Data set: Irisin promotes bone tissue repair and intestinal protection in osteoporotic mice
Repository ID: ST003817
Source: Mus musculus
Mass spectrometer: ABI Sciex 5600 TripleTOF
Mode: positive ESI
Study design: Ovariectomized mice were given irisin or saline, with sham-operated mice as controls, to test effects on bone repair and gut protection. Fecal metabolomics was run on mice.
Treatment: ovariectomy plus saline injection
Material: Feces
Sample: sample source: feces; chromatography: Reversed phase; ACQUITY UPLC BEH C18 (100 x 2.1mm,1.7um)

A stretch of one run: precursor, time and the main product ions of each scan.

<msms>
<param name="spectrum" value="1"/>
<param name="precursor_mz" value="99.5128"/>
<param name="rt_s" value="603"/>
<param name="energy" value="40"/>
<Mz>53.0393 55.0551 71.0612 81.0705 83.0863</Mz>
<intensity>30 1000 48 31 26</intensity>
</msms>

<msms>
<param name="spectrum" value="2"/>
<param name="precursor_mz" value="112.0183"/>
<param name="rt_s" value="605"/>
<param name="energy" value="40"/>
<Mz>58.0659 67.0550 84.0814 88.0046 89.0025 98.0079 99.1333</Mz>
<intensity>1000 32 31 29 143 132 43</intensity>
</msms>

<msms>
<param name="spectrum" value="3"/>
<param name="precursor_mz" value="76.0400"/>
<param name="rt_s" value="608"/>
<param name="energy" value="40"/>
<Mz>56.0501 58.0294 58.0659 59.0374 69.9122 76.0400</Mz>
<intensity>51 83 1000 440 41 394</intensity>
</msms>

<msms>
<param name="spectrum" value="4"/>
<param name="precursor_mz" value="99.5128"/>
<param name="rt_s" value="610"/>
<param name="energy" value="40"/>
<Mz>53.0395 55.0551 71.0611 81.0705 83.0863</Mz>
<intensity>42 1000 44 27 32</intensity>
</msms>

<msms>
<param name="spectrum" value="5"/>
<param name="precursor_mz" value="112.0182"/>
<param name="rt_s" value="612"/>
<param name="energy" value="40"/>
<Mz>58.0659 67.0551 84.0813 89.0024 98.0079</Mz>
<intensity>1000 22 37 83 98</intensity>
</msms>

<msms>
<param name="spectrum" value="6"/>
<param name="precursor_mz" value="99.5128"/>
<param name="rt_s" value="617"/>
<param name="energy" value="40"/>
<Mz>53.0392 55.0551 71.0611 81.0705 83.0863</Mz>
<intensity>34 1000 36 22 40</intensity>
</msms>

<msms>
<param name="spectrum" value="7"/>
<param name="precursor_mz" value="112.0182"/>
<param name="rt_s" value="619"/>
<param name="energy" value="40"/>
<Mz>58.0660 67.0550 84.0813 89.0024 98.0076</Mz>
<intensity>1000 25 32 90 70</intensity>
</msms>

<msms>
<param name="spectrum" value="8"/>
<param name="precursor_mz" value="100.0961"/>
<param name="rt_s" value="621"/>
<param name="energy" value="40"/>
<Mz>53.0392 55.0551 83.0863</Mz>
<intensity>37 1000 28</intensity>
</msms>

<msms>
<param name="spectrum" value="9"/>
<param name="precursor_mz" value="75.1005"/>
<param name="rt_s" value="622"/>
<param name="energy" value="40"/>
<Mz>58.0296 58.0659 59.0374 75.1004</Mz>
<intensity>10 28 14 1000</intensity>
</msms>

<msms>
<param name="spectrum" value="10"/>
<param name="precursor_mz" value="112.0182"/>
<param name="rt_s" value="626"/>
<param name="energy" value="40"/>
<Mz>58.0661 67.0551 70.0296 70.0659 83.0612 84.0814 89.0024 98.0080 99.1347</Mz>
<intensity>1000 21 26 33 25 31 57 68 25</intensity>
</msms>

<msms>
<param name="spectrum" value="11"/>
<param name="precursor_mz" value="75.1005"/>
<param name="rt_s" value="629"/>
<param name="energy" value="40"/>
<Mz>58.0296 58.0659 59.0374 75.1004</Mz>
<intensity>13 29 22 1000</intensity>
</msms>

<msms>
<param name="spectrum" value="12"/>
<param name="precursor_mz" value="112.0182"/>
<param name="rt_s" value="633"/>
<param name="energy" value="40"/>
<Mz>58.0659 67.0551 70.0658 84.0813 89.0023 98.0079</Mz>
<intensity>1000 23 22 38 46 27</intensity>
</msms>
